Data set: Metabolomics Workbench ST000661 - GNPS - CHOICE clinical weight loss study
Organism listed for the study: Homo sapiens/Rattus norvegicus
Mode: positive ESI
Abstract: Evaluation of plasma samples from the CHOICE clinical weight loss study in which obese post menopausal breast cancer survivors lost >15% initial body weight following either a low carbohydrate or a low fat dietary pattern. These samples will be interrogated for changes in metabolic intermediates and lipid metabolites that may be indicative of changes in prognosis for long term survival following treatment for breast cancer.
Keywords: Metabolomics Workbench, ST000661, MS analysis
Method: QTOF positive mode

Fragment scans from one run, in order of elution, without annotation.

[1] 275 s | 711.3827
{"mass_to_charge": [58.8881, 59.0652, 147.0181, 147.1180, 159.0227, 195.0370, 441.2858, 475.0276, 614.1146, 651.1398, 651.2419, 653.3352, 655.1276, 711.3907],
 "rel_int": [2, 12, 6, 5, 2, 3, 2, 5, 6, 11, 13, 6, 12, 100]}

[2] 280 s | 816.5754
{"mass_to_charge": [116.9683, 195.0359, 196.0395, 816.5741],
 "rel_int": [9, 100, 19, 17]}

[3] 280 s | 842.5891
{"mass_to_charge": [184.0735, 702.4700, 742.5026, 824.5779, 839.9218, 842.5896],
 "rel_int": [17, 1, 2, 14, 1, 100]}

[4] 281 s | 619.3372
{"mass_to_charge": [431.1338, 509.1697, 509.1851],
 "rel_int": [22, 24, 100]}

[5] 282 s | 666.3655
{"mass_to_charge": [509.1841, 565.2469, 621.3090, 666.3664],
 "rel_int": [13, 8, 100, 90]}

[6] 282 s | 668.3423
{"mass_to_charge": [511.1916, 621.3120, 622.3131, 623.3160, 627.3170, 645.3214],
 "rel_int": [7, 4, 13, 100, 86, 10]}

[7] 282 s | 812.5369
{"mass_to_charge": [184.0722, 192.1380, 337.2652, 337.2802, 341.3034, 341.3152, 361.2698, 361.3122, 617.1776, 618.1849, 623.3149, 627.3080, 627.5305, 643.2913, 794.5382, 794.5804, 795.4993, 812.5447],
 "rel_int": [25, 2, 3, 1, 2, 2, 6, 2, 4, 21, 4, 7, 13, 3, 7, 11, 3, 100]}

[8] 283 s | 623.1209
{"mass_to_charge": [213.1634, 215.1424, 216.1476, 223.0509, 224.0544, 271.2055, 272.2083, 273.2138, 279.1122, 280.1159, 281.1243, 335.1751, 336.1827, 337.1794, 397.0598, 433.1542, 434.1576, 453.1241, 454.1256, 455.1256, 509.1835, 510.1887, 511.1883, 565.2458, 566.2495, 567.2529],
 "rel_int": [5, 4, 7, 26, 17, 12, 13, 5, 14, 16, 9, 12, 15, 8, 4, 9, 13, 12, 34, 13, 25, 100, 46, 17, 64, 46]}

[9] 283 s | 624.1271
{"mass_to_charge": [57.0737, 147.1159, 159.0859, 205.0448, 223.0488, 224.0546, 225.0581, 271.2017, 272.2072, 273.2091, 279.1116, 280.1211, 281.1199, 335.1730, 336.1832, 337.1792, 337.1933, 338.1780, 398.0605, 399.0659, 400.0697, 434.1595, 435.1564, 435.1682, 454.1295, 455.1243, 456.1284, 509.5775, 510.1852, 511.1907, 512.1928, 566.2460, 567.2549, 568.2532, 622.3589],
 "rel_int": [7, 4, 5, 5, 14, 28, 12, 12, 12, 6, 8, 25, 22, 8, 16, 11, 5, 9, 6, 4, 4, 22, 7, 6, 19, 36, 17, 7, 21, 98, 61, 21, 100, 53, 4]}

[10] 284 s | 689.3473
{"mass_to_charge": [69.0476, 621.3124, 629.3246, 648.3295, 654.1846, 689.3461],
 "rel_int": [21, 4, 10, 4, 1, 100]}

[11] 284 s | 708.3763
{"mass_to_charge": [70.0764, 88.0776, 225.0606, 270.0057, 317.0879, 342.0151, 345.0218, 357.0641, 360.0623, 374.0965, 375.0997, 431.0860, 433.0883, 447.1220, 449.1182, 453.1285, 565.2487, 621.3113, 708.3740],
 "rel_int": [1, 10, 1, 1, 1, 1, 2, 1, 1, 2, 2, 1, 1, 2, 1, 2, 3, 16, 100]}

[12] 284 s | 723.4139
{"mass_to_charge": [509.1794, 510.1829, 566.2495, 621.3104, 622.3101],
 "rel_int": [6, 6, 6, 26, 100]}

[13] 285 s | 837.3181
{"mass_to_charge": [217.0179, 643.2892, 837.3194],
 "rel_int": [24, 94, 100]}

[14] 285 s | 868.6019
{"mass_to_charge": [184.0732, 690.4734, 770.5197, 850.5958, 865.8458, 868.6041],
 "rel_int": [16, 1, 1, 20, 2, 100]}

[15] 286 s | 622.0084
{"mass_to_charge": [215.1432, 223.0518, 271.2051, 279.1145, 335.1772, 397.0582, 433.1542, 453.1227, 454.1273, 509.1843, 510.1889, 565.2471, 566.2502, 619.3446],
 "rel_int": [6, 22, 14, 21, 23, 6, 11, 33, 6, 100, 27, 69, 25, 4]}

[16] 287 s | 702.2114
{"mass_to_charge": [207.0323, 223.0637, 266.9995, 281.0515, 297.0825, 315.0928, 341.0174, 355.0699, 371.1016, 429.0883, 445.1189, 519.1390, 667.1754, 702.2117],
 "rel_int": [4, 14, 12, 19, 10, 3, 31, 61, 62, 43, 49, 4, 14, 100]}

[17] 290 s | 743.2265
{"mass_to_charge": [59.0646, 59.0730, 621.0107, 681.0773],
 "rel_int": [93, 17, 100, 30]}

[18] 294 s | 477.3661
{"mass_to_charge": [57.0779, 59.0642, 195.0411, 372.9518, 417.0341, 417.1578, 459.3554, 477.3631],
 "rel_int": [6, 100, 28, 49, 12, 25, 18, 84]}

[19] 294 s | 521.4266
{"mass_to_charge": [59.0643, 195.0374, 417.1538, 417.1740, 417.1925, 521.4326],
 "rel_int": [62, 12, 67, 11, 9, 100]}

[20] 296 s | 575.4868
{"mass_to_charge": [195.0329, 558.4653, 575.4786],
 "rel_int": [5, 100, 75]}

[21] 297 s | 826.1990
{"mass_to_charge": [614.1591, 632.1707, 826.1997],
 "rel_int": [11, 91, 100]}

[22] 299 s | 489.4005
{"mass_to_charge": [59.0632, 59.0694, 195.0361, 195.0418, 195.0568, 237.0820, 295.2269, 376.2130, 429.0129, 431.3491, 433.2790, 489.4046],
 "rel_int": [7, 11, 24, 7, 15, 7, 4, 35, 22, 5, 5, 100]}

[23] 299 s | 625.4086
{"mass_to_charge": [105.0714, 116.9689, 195.0364, 237.0829, 295.2668, 371.0512, 431.0957, 431.1153, 431.1764, 565.0726, 565.2628, 565.3232, 625.4059],
 "rel_int": [10, 6, 66, 42, 3, 6, 4, 27, 12, 6, 17, 6, 100]}

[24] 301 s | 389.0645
{"mass_to_charge": [116.9686, 134.9785, 195.0360, 371.0546, 389.0646],
 "rel_int": [31, 5, 100, 16, 5]}

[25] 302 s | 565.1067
{"mass_to_charge": [195.0359, 310.9962, 329.0065, 371.0540],
 "rel_int": [27, 6, 15, 100]}

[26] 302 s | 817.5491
{"mass_to_charge": [163.1116, 179.1059, 184.0734, 195.0364, 219.1744, 308.1273, 346.1754, 364.1853, 470.2280, 526.2907, 576.2684, 582.3524, 632.3335, 688.3954, 697.5250, 744.4576, 800.5163, 814.9940],
 "rel_int": [18, 13, 18, 7, 56, 4, 4, 15, 24, 31, 14, 9, 30, 100, 6, 54, 34, 4]}

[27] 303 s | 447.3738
{"mass_to_charge": [116.9694, 139.0764, 176.1214, 195.0340, 253.0860, 309.3067, 429.3922, 429.4170, 447.3748],
 "rel_int": [6, 7, 4, 14, 13, 9, 100, 4, 32]}

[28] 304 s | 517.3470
{"mass_to_charge": [84.0863, 163.0321, 429.3405, 465.2583, 499.3684, 517.3483],
 "rel_int": [2, 2, 10, 5, 4, 100]}

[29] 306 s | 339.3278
{"mass_to_charge": [59.0636, 83.0899, 84.0791, 85.0825, 98.9774, 123.1165, 126.0318, 127.0832, 127.0895, 135.1331, 158.9951, 176.9153, 177.1677, 195.0344, 227.0817, 237.0824, 256.0900, 256.1250, 256.1543, 256.9681, 267.2637, 297.1432, 321.1940, 339.3263],
 "rel_int": [8, 9, 18, 5, 9, 17, 6, 23, 28, 17, 13, 27, 7, 66, 30, 31, 24, 16, 32, 100, 8, 34, 9, 78]}

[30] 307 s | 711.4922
{"mass_to_charge": [59.0607, 59.0701, 217.0200, 514.4584, 693.2919],
 "rel_int": [8, 9, 100, 38, 18]}

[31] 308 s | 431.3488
{"mass_to_charge": [116.9684, 167.0730, 195.0355, 237.0832, 431.3539],
 "rel_int": [29, 6, 72, 100, 42]}

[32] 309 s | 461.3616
{"mass_to_charge": [116.9707, 151.0743, 153.0540, 155.0698, 177.0957, 195.0366, 195.0646, 205.1215, 317.2876, 419.3475, 419.3567, 419.3755, 429.3489, 429.4162, 433.3832, 461.3683],
 "rel_int": [7, 3, 23, 10, 10, 14, 7, 6, 7, 37, 14, 9, 5, 5, 11, 100]}

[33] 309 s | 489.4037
{"mass_to_charge": [59.0671, 165.0892, 167.0744, 195.0320, 237.0836, 295.1359, 328.2599, 429.0567, 430.3740, 489.4047],
 "rel_int": [16, 4, 4, 6, 1, 5, 11, 3, 1, 100]}

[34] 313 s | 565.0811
{"mass_to_charge": [195.0359, 310.9975, 329.0074, 371.0546, 565.0823],
 "rel_int": [25, 5, 14, 100, 7]}

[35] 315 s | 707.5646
{"mass_to_charge": [494.4850, 494.4984, 500.4859, 518.4832, 524.5030, 648.4932, 648.5404, 705.3076, 707.5656],
 "rel_int": [2, 2, 2, 1, 17, 26, 1, 2, 100]}

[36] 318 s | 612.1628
{"mass_to_charge": [207.0327, 223.0650, 266.9983, 281.0518, 297.0817, 299.0601, 355.0707, 371.0966, 373.0809, 595.1320, 612.1659],
 "rel_int": [15, 23, 4, 100, 54, 10, 85, 9, 12, 22, 73]}

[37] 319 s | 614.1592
{"mass_to_charge": [207.0342, 209.0312, 223.0641, 224.0646, 224.0764, 225.0626, 267.0207, 268.9944, 281.0509, 282.0511, 282.0809, 283.0490, 297.0832, 298.0797, 298.1061, 299.0605, 299.0798, 355.0725, 356.0689, 357.0695, 371.1096, 373.1057, 375.0842, 448.9898, 449.9887, 555.1573, 597.1351],
 "rel_int": [10, 7, 38, 11, 5, 13, 5, 7, 59, 31, 5, 100, 48, 30, 6, 7, 47, 81, 15, 96, 16, 10, 10, 4, 4, 5, 38]}

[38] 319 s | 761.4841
{"mass_to_charge": [131.0834, 163.1210, 179.1070, 181.0502, 184.0723, 219.1732, 287.1296, 353.2982, 575.5092, 632.3394, 688.3878, 701.4598, 703.5480, 761.4891],
 "rel_int": [9, 10, 9, 10, 23, 100, 10, 15, 19, 20, 59, 10, 5, 96]}

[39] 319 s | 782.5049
{"mass_to_charge": [184.0738, 217.1563, 219.1713, 260.1649, 303.1715, 346.1760, 541.4869, 564.3367, 621.3301, 640.1306, 641.5075, 665.4731, 724.5443, 780.0347, 782.5135],
 "rel_int": [23, 2, 10, 9, 5, 12, 3, 12, 2, 2, 6, 8, 17, 1, 100]}

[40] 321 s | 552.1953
{"mass_to_charge": [207.0330, 221.0852, 223.0636, 266.9975, 281.0516, 297.0841, 341.0164, 355.0712, 371.1016, 429.0970, 445.1197, 552.1896],
 "rel_int": [21, 20, 30, 30, 30, 12, 30, 94, 100, 29, 35, 54]}
